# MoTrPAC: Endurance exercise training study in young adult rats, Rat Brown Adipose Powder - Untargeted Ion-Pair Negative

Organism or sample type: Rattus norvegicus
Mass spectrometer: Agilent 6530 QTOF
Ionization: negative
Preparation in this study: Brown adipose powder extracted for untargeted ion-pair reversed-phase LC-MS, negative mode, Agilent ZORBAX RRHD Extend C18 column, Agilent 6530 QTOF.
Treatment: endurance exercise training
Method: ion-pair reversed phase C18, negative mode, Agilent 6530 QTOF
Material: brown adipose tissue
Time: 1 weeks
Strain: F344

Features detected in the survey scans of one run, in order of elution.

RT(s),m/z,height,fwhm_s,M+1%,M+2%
397,525.075,7.2e3,7,-,-
397,236.971,6.8e3,20,-,-
397,364.967,6.2e3,6,-,-
397,385.001,5.5e3,8,-,-
397,547.053,4.4e3,7,-,-
397,347.045,4.1e3,5,-,-
397,445.011,4.0e3,10,-,-
397,334.977,3.0e3,15,-,-
397,369.026,2.8e3,4,-,-
398,283.068,1.2e4,6,-,-
398,416.980,3.6e3,12,-,-
398,115.921,3.5e3,18,-,-
398,516.955,3.2e3,10,-,-
398,318.977,3.2e3,5,-,-
398,515.104,3.2e3,5,-,-
398,176.988,3.1e3,11,-,-
398,533.027,2.6e3,7,-,-
399,59.014,1.1e4,17,-,-
399,249.056,8.6e3,6,-,-
399,407.172,7.2e3,5,-,-
399,381.036,6.3e3,5,-,-
399,92.929,5.8e3,6,-,-
399,491.112,5.4e3,5,-,-
399,301.055,5.0e3,7,-,-
399,449.092,4.3e3,5,-,-
399,456.996,3.3e3,15,-,-
399,621.023,2.9e3,4,-,-
399,391.081,2.9e3,6,-,-
399,473.084,2.5e3,4,-,-
400,323.041,1.1e4,5,-,-
400,429.155,1.0e4,5,-,-
400,261.040,9.3e3,4,-,-
400,423.000,9.2e3,14,-,-
400,367.089,6.7e3,5,-,-
400,132.924,6.4e3,14,-,-
400,271.039,6.4e3,5,-,-
400,379.045,6.2e3,7,-,-
400,431.149,5.9e3,5,41,-
400,505.001,5.6e3,15,-,-
400,485.090,5.5e3,6,-,-
400,307.069,5.3e3,6,-,-
400,399.027,5.1e3,5,-,-
400,263.037,5.1e3,5,-,-
400,461.047,4.9e3,10,34,-
400,225.065,4.8e3,6,-,-
400,99.926,4.7e3,15,-,-
400,421.014,4.6e3,5,-,-
400,315.097,4.5e3,5,-,-
400,587.144,3.7e3,4,-,-
400,117.929,3.6e3,16,-,-
400,409.168,3.1e3,4,-,-
400,501.056,3.0e3,6,-,-
400,481.027,3.0e3,7,-,-
400,94.926,2.9e3,7,-,-
400,369.082,2.8e3,5,-,-
400,611.144,2.8e3,47,-,-
400,487.096,2.8e3,5,-,-
400,543.094,2.7e3,5,-,-
401,300.040,6.2e3,14,-,-
401,103.040,4.8e3,5,-,-
401,405.042,3.7e3,5,-,-
401,457.047,3.6e3,3,-,-
401,483.026,3.5e3,5,-,-
401,116.051,3.3e3,5,-,-
401,114.935,3.0e3,10,-,-
401,277.181,2.5e3,16,-,-
402,397.079,1.3e4,3,-,-
402,453.017,6.3e3,8,-,-
402,438.994,5.2e3,11,-,-
402,372.966,2.6e3,6,-,-
402,582.937,2.4e3,11,-,-
403,484.959,1.1e4,5,-,-
403,274.992,9.9e3,6,-,-
403,290.965,8.2e3,5,-,-
403,335.013,7.1e3,4,-,-
403,432.983,6.8e3,4,-,-
403,421.068,5.6e3,4,-,-
403,283.020,5.2e3,5,-,-
403,478.947,4.9e3,6,-,-
403,850.970,4.9e3,9,-,-
403,866.937,4.8e3,3,-,-
403,408.967,4.4e3,5,-,-
403,401.023,4.3e3,16,-,-
403,672.942,3.9e3,8,-,-
403,477.012,3.7e3,5,-,-
403,422.959,3.6e3,4,-,-
403,560.948,3.5e3,6,-,-
403,294.936,3.5e3,7,-,-
403,872.952,3.3e3,5,-,-
403,470.997,2.6e3,11,-,-
403,368.950,2.6e3,11,-,-
404,328.996,1.0e4,9,-,-
404,656.974,8.6e3,8,-,-
404,625.033,8.1e3,5,14,-
404,574.965,7.3e3,7,-,-
404,1022.984,6.2e3,7,31,28
404,940.974,5.7e3,9,29,-
404,752.995,5.5e3,10,-,-
404,420.923,5.3e3,9,-,-
404,592.937,5.2e3,9,-,-
404,437.056,4.8e3,7,-,-
404,650.959,4.3e3,9,-,-
404,819.027,4.0e3,6,-,-
404,844.954,4.0e3,9,-,-
404,580.982,3.9e3,16,-,-
404,1185.035,3.9e3,4,-,-
404,768.960,3.8e3,9,-,-
404,1134.968,3.5e3,9,-,-
404,363.033,2.9e3,8,-,-
404,422.919,2.8e3,8,-,-
404,226.927,2.8e3,9,-,-
404,1013.021,2.5e3,3,-,-
405,746.978,1.1e4,9,19,-
405,925.007,1.0e4,9,-,-
405,828.989,9.1e3,7,-,-
405,572.951,7.0e3,5,18,-
405,1016.968,6.3e3,6,29,-
405,822.972,5.8e3,6,-,-
405,797.045,5.7e3,5,-,-
405,1130.959,5.4e3,6,31,48
405,994.986,5.0e3,6,-,-
405,1119.000,4.7e3,7,-,-
405,458.963,4.4e3,9,-,-
405,991.040,4.4e3,6,-,-
405,1001.002,4.3e3,6,-,-
405,764.949,4.3e3,7,-,-
405,642.916,3.8e3,8,-,-
405,298.886,3.0e3,7,-,-
405,1034.943,2.8e3,5,-,-
405,1179.020,2.7e3,4,-,-
405,496.914,2.4e3,8,-,-
406,918.992,1.2e4,7,-,-
406,634.992,1.1e4,7,-,-
406,1112.986,1.0e4,7,28,-
406,1108.977,9.2e3,5,-,-
406,742.968,9.1e3,6,22,56
406,914.981,8.5e3,5,23,48
406,250.973,7.8e3,6,-,-
406,400.936,6.0e3,6,15,-
406,936.963,5.9e3,6,25,52
406,178.884,5.8e3,10,15,-
406,288.943,5.8e3,10,-,-
406,470.901,5.7e3,6,-,-
406,341.005,5.6e3,8,-,-
406,468.901,4.9e3,6,-,-
406,1194.995,4.8e3,6,-,-
406,467.901,4.6e3,5,-,-
406,1188.981,4.6e3,5,35,-
406,1083.984,4.0e3,4,-,-
406,666.058,3.6e3,8,-,-
406,472.901,3.4e3,5,-,-
406,636.936,3.3e3,4,-,-
406,469.902,3.0e3,7,-,-
406,570.282,2.9e3,8,-,-
406,881.040,2.5e3,4,-,-
406,838.071,2.4e3,5,-,-
406,534.188,2.4e3,8,-,-
407,272.953,3.0e3,8,-,-
407,958.946,2.7e3,6,-,-
408,504.986,3.7e3,6,-,-
408,268.937,2.9e3,15,-,-
409,502.988,8.6e3,6,-,-
409,679.009,4.1e3,5,-,-
409,389.097,2.4e3,4,-,-
410,373.023,1.3e4,6,12,-
410,367.054,1.1e4,5,-,-
410,435.021,1.1e4,5,-,-
410,395.004,8.7e3,7,-,-
410,332.970,7.6e3,5,-,-
410,506.997,7.6e3,6,-,-
410,265.004,5.2e3,5,-,-
410,611.043,5.1e3,4,-,-
410,313.004,5.1e3,6,-,-
410,513.015,5.1e3,6,-,-
410,524.970,5.1e3,6,-,-
410,319.017,4.9e3,6,-,-
410,528.982,2.6e3,5,-,-
410,526.966,2.4e3,5,-,-
411,263.007,1.1e4,5,-,-
411,379.039,1.0e4,6,18,-
411,261.029,9.7e3,7,-,-
411,305.055,8.3e3,6,-,-
411,185.044,8.1e3,5,-,-
411,218.981,8.0e3,7,-,-
411,439.028,7.6e3,5,-,-
411,349.081,7.4e3,4,-,-
411,543.077,7.3e3,4,-,-
411,457.003,6.5e3,5,-,-
411,499.052,6.3e3,4,-,-
411,387.058,6.3e3,6,-,-
411,352.956,5.9e3,6,-,-
411,445.049,5.8e3,5,-,-
411,431.085,5.5e3,4,-,-
411,369.050,3.8e3,4,-,-
411,300.985,3.7e3,8,-,-
411,389.034,3.7e3,3,-,-
411,521.031,3.2e3,4,-,-
411,583.031,3.0e3,4,-,-
411,458.998,3.0e3,5,-,-
411,222.999,2.9e3,4,-,-
